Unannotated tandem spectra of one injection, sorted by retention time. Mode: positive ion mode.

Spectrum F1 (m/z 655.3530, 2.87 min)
- 87.041: 18
- 89.056: 62
- 133.084: 95
- 155.076: 11
- 177.112: 61
- 178.115: 11
- 219.124: 19
- 221.140: 22
- 239.149: 16
- 283.176: 19
- 287.152: 15
- 305.159: 17
- 327.198: 23
- 331.180: 14
- 337.108: 71
- 338.108: 39
- 339.110: 14
- 349.187: 21
- 371.228: 19
- 375.204: 23
- 393.215: 21
- 415.257: 15
- 419.231: 12
- 437.234: 17
- 463.255: 15
- 481.268: 23
- 525.294: 16
- 623.348: 11
- 644.359: 65
- 644.864: 27
- 645.370: 20
- 652.341: 211
- 652.847: 158
- 653.225: 12
- 653.339: 69
- 655.352: 999

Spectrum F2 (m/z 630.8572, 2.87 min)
- 87.040: 89
- 89.057: 340
- 133.085: 669
- 137.059: 51
- 155.071: 69
- 173.082: 90
- 177.112: 331
- 195.125: 68
- 199.098: 94
- 217.105: 128
- 221.138: 118
- 239.148: 136
- 243.129: 92
- 261.132: 167
- 283.178: 65
- 303.143: 53
- 305.158: 146
- 327.205: 69
- 331.176: 99
- 343.167: 51
- 349.181: 59
- 371.230: 51
- 375.204: 108
- 393.205: 180
- 394.220: 52
- 415.257: 100
- 419.227: 70
- 437.236: 169
- 481.263: 197
- 525.289: 132
- 611.358: 52
- 613.350: 55
- 622.348: 999
- 622.849: 806
- 623.352: 188

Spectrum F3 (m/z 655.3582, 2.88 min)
- 87.042: 18
- 89.057: 44
- 133.084: 53
- 134.089: 6
- 175.095: 7
- 177.111: 30
- 199.097: 5
- 239.150: 10
- 243.126: 8
- 261.133: 8
- 287.149: 18
- 305.160: 18
- 327.202: 15
- 331.171: 7
- 331.203: 14
- 337.110: 14
- 338.110: 23
- 339.115: 7
- 349.182: 14
- 393.210: 9
- 437.240: 8
- 481.267: 10
- 525.295: 7
- 600.338: 6
- 622.342: 7
- 644.359: 59
- 644.865: 32
- 645.360: 25
- 652.342: 179
- 652.845: 135
- 653.348: 60
- 653.845: 17
- 655.350: 999

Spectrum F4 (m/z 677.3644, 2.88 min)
- 89.057: 48
- 133.084: 89
- 134.085: 12
- 177.112: 36
- 195.121: 9
- 199.097: 10
- 221.137: 12
- 239.151: 30
- 261.136: 16
- 283.175: 33
- 327.165: 12
- 327.200: 18
- 331.177: 22
- 337.106: 27
- 338.110: 17
- 349.183: 12
- 365.140: 62
- 371.227: 19
- 375.191: 14
- 393.219: 13
- 394.217: 11
- 415.257: 14
- 437.236: 28
- 463.254: 10
- 481.260: 18
- 521.254: 10
- 525.294: 19
- 644.364: 22
- 661.271: 10
- 666.372: 42
- 666.868: 31
- 667.381: 11
- 674.354: 177
- 674.853: 145
- 675.361: 88
- 677.363: 999

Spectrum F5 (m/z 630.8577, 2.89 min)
- 87.040: 141
- 89.057: 651
- 131.064: 80
- 133.085: 999
- 134.087: 69
- 155.070: 199
- 175.096: 136
- 177.112: 571
- 195.121: 126
- 199.094: 153
- 221.142: 118
- 233.066: 81
- 239.151: 113
- 243.125: 169
- 250.141: 69
- 261.134: 66
- 283.174: 211
- 287.149: 138
- 305.158: 99
- 316.181: 71
- 327.204: 107
- 331.177: 112
- 349.184: 87
- 371.232: 171
- 375.201: 141
- 393.209: 111
- 415.257: 124
- 437.239: 76
- 459.277: 69
- 481.261: 68
- 525.294: 66
- 526.291: 63
- 611.351: 78
- 622.346: 329
- 622.851: 190
- 623.354: 90

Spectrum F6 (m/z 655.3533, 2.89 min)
- 87.041: 13
- 89.056: 53
- 133.084: 89
- 177.112: 49
- 221.138: 12
- 243.124: 12
- 261.138: 9
- 265.164: 8
- 278.122: 8
- 283.176: 9
- 287.150: 12
- 303.171: 10
- 305.156: 12
- 327.206: 15
- 331.179: 14
- 331.198: 12
- 337.104: 28
- 338.109: 15
- 349.184: 17
- 371.229: 11
- 375.207: 11
- 393.210: 11
- 419.231: 9
- 437.236: 13
- 481.263: 15
- 525.289: 14
- 633.363: 8
- 644.359: 99
- 644.859: 58
- 645.364: 28
- 645.853: 7
- 652.342: 199
- 652.846: 143
- 653.347: 73
- 653.846: 27
- 655.351: 999

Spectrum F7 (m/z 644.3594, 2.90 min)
- 87.041: 149
- 89.056: 520
- 90.061: 92
- 95.041: 113
- 131.071: 126
- 133.084: 999
- 177.112: 376
- 243.122: 148
- 261.129: 247
- 283.174: 122
- 287.147: 124
- 305.158: 423
- 327.211: 113
- 331.171: 111
- 349.185: 163
- 371.201: 85
- 393.212: 368
- 394.223: 118
- 437.232: 237
- 459.255: 83
- 463.261: 111
- 481.261: 295
- 482.272: 77
- 503.289: 79
- 525.291: 186
- 526.302: 93
- 569.308: 155
- 611.301: 75
- 622.347: 94
- 633.361: 96
- 633.869: 131
- 641.277: 126
- 641.351: 108
- 641.877: 146
- 642.378: 111
- 644.359: 952

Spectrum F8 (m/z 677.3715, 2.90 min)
- 87.041: 8
- 89.057: 65
- 90.061: 9
- 133.084: 94
- 155.070: 15
- 177.114: 37
- 195.123: 9
- 199.094: 12
- 221.144: 12
- 239.149: 13
- 243.129: 10
- 261.135: 7
- 283.175: 20
- 305.160: 9
- 327.205: 11
- 331.176: 18
- 337.099: 11
- 349.182: 11
- 365.137: 34
- 375.200: 11
- 393.214: 24
- 419.231: 11
- 437.236: 14
- 459.277: 9
- 481.263: 14
- 644.847: 9
- 652.345: 7
- 666.375: 51
- 666.874: 31
- 667.374: 35
- 667.875: 10
- 674.355: 193
- 674.857: 150
- 675.360: 64
- 675.854: 27
- 677.363: 999

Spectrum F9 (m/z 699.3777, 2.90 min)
- 89.057: 41
- 133.084: 54
- 177.112: 75
- 195.122: 14
- 221.140: 10
- 261.129: 13
- 283.180: 18
- 287.153: 21
- 289.160: 14
- 305.156: 12
- 309.191: 10
- 327.199: 20
- 331.172: 23
- 349.188: 22
- 350.193: 10
- 371.229: 13
- 393.213: 15
- 437.236: 16
- 463.249: 14
- 481.262: 36
- 525.288: 26
- 569.313: 19
- 613.339: 12
- 667.378: 11
- 674.348: 12
- 688.385: 59
- 688.891: 41
- 689.390: 25
- 689.898: 10
- 696.365: 170
- 696.877: 107
- 697.245: 11
- 697.284: 10
- 697.370: 78
- 697.864: 37
- 699.376: 999

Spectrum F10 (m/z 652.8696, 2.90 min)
- 87.040: 48
- 89.057: 423
- 131.069: 49
- 133.084: 659
- 137.057: 43
- 155.066: 85
- 175.097: 66
- 177.112: 331
- 195.123: 78
- 199.096: 63
- 219.122: 44
- 221.143: 42
- 239.152: 114
- 243.122: 89
- 261.131: 80
- 265.160: 52
- 283.176: 82
- 287.148: 86
- 305.161: 67
- 327.198: 76
- 331.180: 87
- 337.105: 999
- 338.113: 69
- 371.225: 58
- 375.200: 68
- 393.211: 57
- 419.230: 60
- 437.235: 85
- 463.252: 60
- 481.266: 61
- 611.368: 48
- 633.870: 47
- 641.887: 50
- 644.363: 339
- 644.864: 254
- 645.358: 87

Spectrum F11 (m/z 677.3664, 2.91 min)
- 89.057: 41
- 133.084: 71
- 134.088: 7
- 155.073: 7
- 177.111: 34
- 195.121: 8
- 199.094: 6
- 221.141: 7
- 239.147: 12
- 261.131: 7
- 283.177: 12
- 287.149: 11
- 305.158: 13
- 327.203: 14
- 331.177: 6
- 337.104: 14
- 349.185: 10
- 365.139: 28
- 371.226: 11
- 375.205: 13
- 393.210: 12
- 415.257: 9
- 419.228: 8
- 437.239: 15
- 481.262: 14
- 507.277: 7
- 525.287: 9
- 526.297: 6
- 569.314: 10
- 666.369: 91
- 666.873: 69
- 667.375: 24
- 674.354: 197
- 674.860: 160
- 675.360: 68
- 677.364: 999

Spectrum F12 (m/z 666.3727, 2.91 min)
- 89.055: 616
- 131.068: 90
- 133.084: 773
- 175.094: 105
- 177.112: 360
- 217.106: 148
- 221.140: 223
- 243.124: 174
- 261.130: 183
- 265.164: 83
- 269.146: 109
- 283.179: 123
- 287.146: 156
- 305.159: 199
- 327.210: 107
- 331.175: 151
- 349.185: 205
- 351.199: 104
- 371.700: 76
- 375.200: 129
- 393.209: 364
- 400.090: 85
- 419.225: 92
- 437.237: 268
- 438.247: 103
- 481.265: 400
- 482.279: 104
- 525.292: 221
- 569.309: 165
- 613.837: 81
- 622.847: 101
- 655.379: 129
- 655.896: 166
- 663.341: 159
- 664.333: 85
- 666.374: 999

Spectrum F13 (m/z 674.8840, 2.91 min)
- 87.041: 137
- 89.057: 666
- 131.071: 158
- 133.084: 999
- 175.097: 119
- 177.111: 554
- 195.122: 129
- 217.108: 168
- 221.140: 226
- 233.065: 109
- 239.150: 141
- 240.156: 89
- 243.123: 189
- 283.173: 204
- 287.143: 100
- 305.159: 189
- 331.174: 220
- 337.107: 130
- 349.185: 143
- 365.135: 234
- 375.203: 122
- 393.211: 302
- 415.256: 89
- 419.225: 112
- 437.232: 217
- 470.261: 89
- 481.263: 266
- 482.270: 92
- 655.376: 126
- 655.874: 119
- 663.896: 86
- 666.375: 560
- 666.879: 525
- 667.374: 167
- 672.390: 90

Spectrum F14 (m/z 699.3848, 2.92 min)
- 87.040: 7
- 89.058: 45
- 133.084: 85
- 177.113: 33
- 195.126: 7
- 217.106: 7
- 221.141: 9
- 239.152: 13
- 243.128: 8
- 261.131: 7
- 283.175: 13
- 287.150: 12
- 305.159: 14
- 309.183: 6
- 327.201: 11
- 332.182: 6
- 349.187: 11
- 371.228: 12
- 393.204: 8
- 415.265: 7
- 419.229: 9
- 437.234: 12
- 481.262: 11
- 503.300: 6
- 508.278: 7
- 525.295: 11
- 674.860: 8
- 688.386: 62
- 688.886: 42
- 689.393: 13
- 696.367: 162
- 696.870: 174
- 697.380: 83
- 697.775: 8
- 697.862: 26
- 699.377: 999

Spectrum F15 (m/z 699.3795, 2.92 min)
- 87.043: 8
- 89.057: 44
- 131.069: 7
- 133.085: 63
- 155.071: 6
- 177.113: 48
- 221.138: 12
- 239.150: 10
- 261.128: 8
- 265.172: 6
- 283.176: 8
- 287.147: 9
- 305.161: 11
- 327.204: 8
- 331.177: 8
- 338.197: 9
- 349.188: 9
- 371.232: 7
- 393.209: 18
- 415.258: 7
- 419.232: 8
- 437.235: 12
- 459.277: 7
- 463.248: 6
- 481.264: 17
- 525.288: 15
- 569.319: 7
- 666.368: 6
- 688.388: 89
- 688.887: 45
- 689.391: 31
- 690.393: 6
- 696.366: 187
- 696.874: 186
- 697.381: 81
- 699.377: 999

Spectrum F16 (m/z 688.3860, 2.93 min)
- 87.041: 180
- 89.056: 739
- 131.068: 131
- 133.085: 999
- 177.110: 560
- 217.107: 145
- 221.139: 122
- 239.150: 295
- 261.136: 196
- 265.141: 107
- 283.176: 265
- 287.155: 117
- 305.157: 278
- 331.180: 136
- 349.188: 348
- 393.210: 461
- 394.210: 140
- 419.227: 133
- 437.236: 538
- 481.266: 217
- 507.281: 117
- 525.286: 344
- 545.229: 119
- 569.319: 194
- 591.298: 107
- 613.347: 224
- 635.358: 112
- 644.353: 131
- 663.332: 129
- 677.402: 197
- 685.845: 154
- 685.909: 135
- 686.350: 147
- 686.411: 192
- 686.851: 105
- 688.381: 935

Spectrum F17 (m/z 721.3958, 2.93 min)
- 89.058: 51
- 133.085: 103
- 134.088: 22
- 177.111: 65
- 195.123: 18
- 217.101: 12
- 221.143: 15
- 239.153: 23
- 243.127: 10
- 261.128: 11
- 265.167: 15
- 283.174: 21
- 305.157: 19
- 309.195: 12
- 327.201: 28
- 331.176: 11
- 349.184: 12
- 371.226: 19
- 393.216: 15
- 437.235: 17
- 459.276: 10
- 463.254: 10
- 525.297: 10
- 569.312: 12
- 591.295: 12
- 613.338: 12
- 710.392: 44
- 710.897: 49
- 711.401: 15
- 712.412: 10
- 718.381: 189
- 718.884: 169
- 719.304: 13
- 719.393: 77
- 719.893: 29
- 721.390: 999

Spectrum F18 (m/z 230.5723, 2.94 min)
- 105.031: 999
- 106.036: 122
- 145.017: 100
- 149.059: 290
- 150.063: 193
- 160.992: 111
- 163.028: 221
- 179.002: 384
- 180.001: 37
- 181.036: 84
- 197.012: 316
- 205.024: 38
- 207.053: 220
- 212.103: 32
- 215.024: 269
- 225.065: 83

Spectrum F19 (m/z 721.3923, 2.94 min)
- 89.057: 32
- 90.061: 9
- 91.071: 6
- 133.084: 67
- 155.071: 12
- 175.094: 8
- 177.112: 35
- 221.141: 10
- 243.123: 9
- 287.150: 12
- 305.161: 14
- 327.202: 11
- 331.171: 7
- 349.186: 11
- 413.135: 6
- 419.229: 13
- 437.229: 9
- 459.283: 12
- 481.264: 12
- 511.122: 18
- 525.285: 9
- 526.290: 9
- 613.344: 10
- 657.373: 7
- 710.396: 44
- 710.902: 32
- 711.414: 15
- 711.906: 8
- 718.379: 171
- 718.886: 127
- 719.390: 58
- 719.882: 16
- 721.390: 999

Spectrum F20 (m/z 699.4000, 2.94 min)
- 89.056: 487
- 90.061: 66
- 99.042: 71
- 131.071: 73
- 133.084: 999
- 134.088: 92
- 155.069: 61
- 177.114: 511
- 201.115: 62
- 221.139: 94
- 233.066: 96
- 239.148: 102
- 243.121: 93
- 265.167: 77
- 283.171: 187
- 287.153: 102
- 305.159: 86
- 327.202: 81
- 331.172: 106
- 332.183: 57
- 338.194: 58
- 349.187: 79
- 353.219: 87
- 371.228: 138
- 375.208: 88
- 397.245: 61
- 463.252: 86
- 481.270: 72
- 507.280: 68
- 677.391: 80
- 688.387: 151
- 688.893: 76
- 696.367: 868
- 696.872: 545
- 697.368: 296
- 697.874: 139

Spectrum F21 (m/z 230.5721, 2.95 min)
- 100.989: 57
- 105.031: 999
- 106.034: 115
- 145.015: 51
- 149.060: 197
- 150.064: 156
- 151.069: 31
- 160.989: 225
- 161.994: 56
- 163.029: 98
- 164.032: 39
- 179.000: 264
- 181.041: 69
- 197.012: 391
- 198.012: 64
- 207.055: 310
- 212.099: 42
- 215.022: 299
- 225.063: 97

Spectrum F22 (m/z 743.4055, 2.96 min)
- 87.044: 11
- 89.057: 19
- 90.064: 12
- 133.084: 98
- 134.091: 10
- 144.074: 9
- 155.073: 16
- 177.112: 28
- 189.054: 8
- 210.107: 11
- 221.136: 9
- 239.152: 11
- 261.131: 14
- 305.145: 14
- 331.175: 11
- 349.187: 15
- 371.236: 15
- 419.253: 9
- 437.241: 23
- 459.281: 10
- 463.255: 10
- 481.264: 20
- 507.285: 9
- 525.294: 31
- 533.177: 17
- 565.274: 10
- 569.321: 14
- 613.357: 10
- 732.415: 62
- 732.910: 56
- 733.926: 16
- 740.397: 172
- 740.896: 174
- 741.408: 96
- 741.905: 45
- 743.404: 999

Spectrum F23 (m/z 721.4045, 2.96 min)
- 87.040: 242
- 89.057: 869
- 131.067: 140
- 133.084: 999
- 134.088: 152
- 175.098: 122
- 177.112: 536
- 195.119: 86
- 239.152: 152
- 245.147: 120
- 261.133: 85
- 265.138: 96
- 265.169: 112
- 267.125: 91
- 272.154: 128
- 283.176: 220
- 287.157: 140
- 316.184: 91
- 327.198: 134
- 371.227: 128
- 375.203: 118
- 389.179: 107
- 397.246: 86
- 459.282: 139
- 463.253: 112
- 481.262: 91
- 525.284: 90
- 569.306: 96
- 710.400: 360
- 710.905: 338
- 711.394: 139
- 711.902: 108
- 718.380: 872
- 718.892: 935
- 719.390: 408
- 719.901: 328

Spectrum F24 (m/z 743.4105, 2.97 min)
- 89.056: 57
- 90.064: 12
- 131.071: 22
- 133.085: 160
- 177.112: 82
- 195.124: 14
- 221.141: 27
- 239.148: 15
- 245.141: 14
- 265.163: 13
- 283.175: 24
- 287.151: 21
- 327.206: 16
- 331.173: 21
- 349.183: 16
- 351.208: 11
- 371.233: 23
- 375.205: 17
- 393.211: 12
- 404.243: 19
- 419.228: 11
- 437.232: 14
- 459.280: 18
- 481.264: 15
- 503.297: 12
- 525.293: 19
- 533.178: 14
- 533.205: 12
- 551.310: 11
- 732.411: 69
- 732.915: 72
- 733.403: 37
- 740.392: 159
- 740.900: 174
- 741.402: 123
- 743.402: 999

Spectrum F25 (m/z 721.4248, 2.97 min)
- 87.040: 142
- 89.056: 434
- 100.049: 123
- 131.066: 79
- 133.083: 999
- 134.085: 163
- 137.061: 100
- 151.080: 82
- 151.101: 72
- 177.117: 226
- 207.130: 93
- 219.120: 124
- 221.143: 98
- 239.150: 117
- 243.123: 103
- 261.124: 84
- 273.157: 95
- 283.174: 105
- 309.198: 72
- 331.170: 74
- 349.184: 100
- 415.252: 88
- 419.227: 100
- 437.227: 84
- 463.244: 105
- 481.258: 135
- 511.183: 86
- 547.269: 74
- 569.316: 82
- 699.404: 74
- 710.394: 159
- 710.900: 261
- 711.400: 150
- 718.371: 303
- 718.896: 411
- 719.375: 205

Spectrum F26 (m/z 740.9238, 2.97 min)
- 89.057: 550
- 117.086: 95
- 133.084: 999
- 166.088: 129
- 175.097: 164
- 177.112: 443
- 199.096: 107
- 219.121: 148
- 221.135: 216
- 239.154: 136
- 243.121: 173
- 261.137: 111
- 265.150: 164
- 283.179: 168
- 305.161: 107
- 327.217: 114
- 356.137: 109
- 371.217: 116
- 375.205: 104
- 393.210: 118
- 419.232: 111
- 437.239: 98
- 459.287: 129
- 481.267: 152
- 503.303: 107
- 525.283: 191
- 558.302: 95
- 570.313: 127
- 573.621: 118
- 585.180: 107
- 613.338: 93
- 633.364: 114
- 732.415: 225
- 732.908: 363
- 733.419: 213
- 737.297: 93

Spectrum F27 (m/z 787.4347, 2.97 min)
- 89.058: 69
- 113.057: 29
- 133.083: 133
- 177.114: 107
- 180.104: 30
- 221.136: 68
- 239.145: 24
- 265.166: 30
- 283.175: 36
- 308.165: 26
- 309.195: 30
- 349.182: 39
- 351.151: 32
- 365.208: 22
- 393.204: 42
- 437.232: 28
- 463.258: 32
- 481.264: 44
- 502.186: 25
- 525.282: 22
- 592.851: 23
- 593.192: 29
- 594.181: 28
- 595.204: 32
- 626.200: 25
- 658.690: 24
- 671.613: 25
- 676.346: 28
- 764.591: 32
- 776.438: 49
- 776.947: 57
- 784.417: 150
- 784.931: 299
- 785.422: 177
- 785.908: 30
- 787.430: 999

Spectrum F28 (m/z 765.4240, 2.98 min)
- 89.057: 57
- 95.045: 12
- 131.066: 18
- 133.086: 131
- 141.089: 16
- 177.110: 63
- 195.125: 16
- 243.119: 14
- 265.165: 17
- 283.179: 18
- 305.158: 19
- 309.164: 12
- 327.208: 12
- 331.170: 12
- 333.190: 15
- 349.184: 12
- 371.250: 13
- 375.197: 12
- 393.212: 17
- 396.221: 14
- 415.254: 17
- 416.258: 16
- 419.220: 15
- 420.110: 13
- 503.305: 14
- 525.295: 25
- 569.310: 12
- 683.367: 15
- 754.430: 63
- 754.924: 51
- 755.416: 20
- 762.410: 110
- 762.748: 18
- 762.927: 161
- 763.425: 108
- 765.417: 999

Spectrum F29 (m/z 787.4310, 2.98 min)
- 89.057: 15
- 105.067: 13
- 133.083: 80
- 155.110: 19
- 177.109: 28
- 201.119: 15
- 221.139: 21
- 223.166: 14
- 239.146: 23
- 287.152: 14
- 303.179: 16
- 305.155: 22
- 305.179: 17
- 327.211: 13
- 349.186: 32
- 431.503: 14
- 433.189: 15
- 437.244: 31
- 459.281: 28
- 474.148: 13
- 481.264: 23
- 503.302: 13
- 525.289: 21
- 569.316: 45
- 654.882: 13
- 776.442: 42
- 776.934: 25
- 777.423: 27
- 777.951: 22
- 784.309: 16
- 784.412: 121
- 784.483: 18
- 784.933: 174
- 785.233: 17
- 785.449: 88
- 787.429: 999

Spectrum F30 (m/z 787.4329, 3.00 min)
- 87.040: 31
- 89.058: 85
- 133.084: 83
- 175.111: 24
- 177.113: 53
- 188.106: 23
- 199.098: 27
- 221.141: 27
- 239.142: 22
- 256.151: 23
- 261.132: 21
- 283.175: 35
- 327.203: 44
- 343.199: 25
- 369.202: 23
- 393.221: 34
- 404.129: 24
- 459.273: 43
- 481.260: 27
- 548.889: 22
- 614.876: 29
- 675.413: 32
- 712.767: 27
- 739.491: 24
- 743.417: 26
- 776.449: 33
- 776.935: 55
- 777.442: 32
- 783.406: 27
- 784.251: 27
- 784.417: 79
- 784.940: 143
- 785.303: 26
- 785.326: 37
- 785.438: 121
- 787.430: 999

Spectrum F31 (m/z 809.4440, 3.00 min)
- 89.056: 22
- 133.082: 58
- 166.091: 22
- 175.096: 34
- 177.114: 26
- 205.106: 21
- 261.149: 19
- 276.157: 26
- 285.141: 22
- 305.155: 17
- 327.200: 50
- 349.184: 22
- 375.209: 38
- 393.207: 27
- 481.262: 31
- 493.184: 18
- 521.334: 19
- 570.334: 21
- 613.349: 19
- 636.484: 17
- 675.706: 17
- 698.337: 20
- 724.203: 18
- 731.931: 23
- 747.231: 20
- 776.237: 19
- 784.427: 24
- 798.460: 57
- 798.946: 34
- 799.782: 21
- 799.961: 24
- 806.424: 107
- 806.933: 130
- 807.463: 126
- 807.883: 21
- 809.441: 999

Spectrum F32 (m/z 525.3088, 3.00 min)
- 89.058: 665
- 90.060: 133
- 133.084: 999
- 168.109: 161
- 177.112: 278
- 195.126: 142
- 199.096: 223
- 210.114: 173
- 221.147: 139
- 225.134: 111
- 232.014: 127
- 239.149: 288
- 252.045: 176
- 260.094: 133
- 283.175: 142
- 301.156: 148
- 304.172: 133
- 311.100: 114
- 319.701: 121
- 327.206: 164
- 331.211: 133
- 337.104: 124
- 356.139: 114
- 402.204: 155
- 403.098: 148
- 419.238: 136
- 459.279: 189
- 466.192: 118
- 470.218: 148
- 481.259: 164
- 481.292: 124
- 507.184: 155
- 508.274: 121
- 522.245: 118
- 523.209: 179
- 523.259: 207

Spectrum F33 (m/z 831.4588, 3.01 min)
- 133.081: 39
- 177.111: 70
- 235.136: 36
- 299.175: 33
- 300.147: 34
- 349.170: 46
- 350.182: 40
- 375.195: 72
- 381.228: 34
- 425.266: 47
- 437.235: 70
- 440.215: 37
- 441.188: 35
- 466.159: 39
- 499.290: 35
- 525.772: 41
- 530.042: 34
- 568.208: 36
- 609.977: 54
- 643.395: 38
- 657.351: 52
- 660.779: 35
- 693.202: 57
- 734.177: 37
- 738.489: 39
- 743.670: 34
- 760.431: 40
- 798.950: 53
- 820.469: 85
- 820.977: 34
- 821.479: 39
- 828.436: 121
- 828.953: 149
- 829.467: 116
- 829.937: 42
- 831.450: 999

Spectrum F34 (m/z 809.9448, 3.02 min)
- 89.057: 85
- 133.085: 135
- 155.070: 107
- 170.087: 72
- 195.104: 60
- 202.008: 67
- 262.114: 69
- 265.158: 61
- 287.150: 89
- 305.188: 72
- 327.211: 61
- 329.204: 79
- 344.177: 61
- 387.928: 72
- 419.228: 96
- 420.212: 63
- 437.238: 98
- 449.342: 61
- 480.090: 76
- 481.272: 63
- 576.266: 70
- 603.300: 87
- 692.400: 85
- 696.193: 83
- 702.101: 74
- 707.249: 67
- 733.985: 63
- 734.054: 85
- 788.967: 63
- 789.238: 63
- 798.965: 72
- 799.444: 119
- 806.440: 155
- 806.940: 159
- 807.434: 228
- 809.944: 999

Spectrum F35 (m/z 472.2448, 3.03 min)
- 87.041: 58
- 115.083: 47
- 127.093: 41
- 168.063: 79
- 180.100: 741
- 181.103: 180
- 215.024: 41
- 249.144: 79
- 274.087: 41
- 291.180: 43
- 294.188: 48
- 303.171: 751
- 304.170: 207
- 314.169: 65
- 325.256: 44
- 328.175: 51
- 337.111: 65
- 345.145: 168
- 346.132: 143
- 347.163: 642
- 348.163: 276
- 356.711: 43
- 358.807: 48
- 360.262: 47
- 381.676: 41
- 397.109: 45
- 404.662: 44
- 407.151: 44
- 446.449: 47
- 454.226: 56
- 458.304: 59
- 469.308: 282
- 470.208: 85
- 470.249: 67
- 470.317: 73
- 472.246: 999

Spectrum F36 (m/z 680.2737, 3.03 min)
- 128.067: 55
- 180.108: 124
- 206.117: 309
- 207.122: 81
- 232.132: 88
- 244.130: 106
- 278.124: 660
- 279.123: 67
- 305.133: 79
- 322.111: 527
- 323.116: 52
- 324.108: 76
- 331.201: 999
- 332.204: 376
- 337.101: 360
- 365.137: 461
- 366.144: 79
- 371.088: 61
- 447.195: 200
- 448.205: 85
- 484.165: 67
- 511.192: 113
- 512.210: 63
- 519.386: 54
- 528.208: 63
- 555.188: 367
- 556.195: 231
- 567.588: 63
- 630.663: 72
- 643.347: 58
- 653.255: 60
- 656.343: 63
- 677.329: 58
- 678.288: 122
- 678.363: 124
- 680.269: 152

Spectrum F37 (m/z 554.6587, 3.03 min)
- 89.056: 696
- 90.056: 94
- 95.082: 142
- 133.086: 999
- 177.109: 430
- 208.059: 100
- 208.091: 100
- 217.098: 118
- 247.162: 94
- 261.127: 124
- 263.131: 133
- 277.118: 136
- 303.174: 94
- 311.147: 118
- 332.181: 97
- 337.102: 133
- 379.106: 109
- 393.209: 148
- 414.206: 136
- 415.259: 106
- 437.230: 100
- 440.188: 106
- 444.144: 170
- 446.690: 103
- 459.278: 145
- 489.240: 97
- 510.194: 97
- 510.332: 97
- 513.168: 166
- 514.264: 94
- 539.176: 139
- 549.281: 97
- 551.294: 121
- 552.139: 124
- 552.238: 224
- 552.310: 112

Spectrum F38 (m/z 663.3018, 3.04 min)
- 181.045: 97
- 233.132: 109
- 255.146: 86
- 303.170: 118
- 307.165: 192
- 319.119: 69
- 325.117: 223
- 326.123: 69
- 337.116: 214
- 338.121: 85
- 351.132: 76
- 369.140: 105
- 391.182: 78
- 401.176: 81
- 404.192: 88
- 448.200: 85
- 450.200: 97
- 466.190: 197
- 467.191: 92
- 478.193: 119
- 490.194: 239
- 491.196: 86
- 492.213: 104
- 522.228: 344
- 523.236: 74
- 592.191: 88
- 613.260: 150
- 614.275: 76
- 630.629: 73
- 631.274: 999
- 632.281: 344
- 633.280: 140
- 643.317: 78
- 661.250: 81
- 661.343: 159
- 663.304: 880

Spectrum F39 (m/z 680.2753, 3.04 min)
- 163.067: 54
- 206.118: 254
- 208.135: 77
- 209.137: 82
- 216.106: 87
- 231.121: 66
- 232.136: 59
- 244.137: 97
- 278.122: 536
- 279.123: 127
- 303.173: 60
- 308.159: 62
- 322.111: 384
- 323.118: 54
- 324.119: 57
- 331.204: 999
- 332.204: 116
- 337.101: 177
- 338.112: 61
- 339.103: 57
- 362.058: 56
- 365.135: 380
- 366.139: 117
- 367.227: 51
- 369.226: 99
- 403.202: 61
- 405.186: 51
- 447.190: 143
- 448.197: 60
- 511.204: 125
- 512.202: 52
- 555.198: 247
- 556.195: 141
- 557.202: 70
- 677.312: 66
- 678.347: 61

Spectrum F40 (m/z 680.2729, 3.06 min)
- 206.119: 297
- 207.122: 62
- 208.135: 231
- 210.121: 68
- 216.103: 68
- 232.133: 189
- 244.133: 128
- 276.115: 91
- 278.123: 386
- 288.121: 68
- 305.131: 75
- 320.094: 117
- 321.093: 56
- 322.113: 584
- 323.126: 60
- 329.187: 57
- 331.202: 999
- 332.208: 208
- 337.106: 266
- 365.139: 481
- 366.137: 92
- 401.193: 63
- 403.207: 164
- 404.209: 62
- 447.196: 222
- 448.201: 59
- 473.155: 56
- 511.201: 135
- 522.134: 65
- 553.176: 61
- 555.194: 292
- 556.190: 156
- 677.324: 84
- 677.866: 71
- 678.352: 66
- 680.271: 222

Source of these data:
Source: Homo sapiens
Instrument: maXis
Sample: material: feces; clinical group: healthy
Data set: DrugMetabolism
Repository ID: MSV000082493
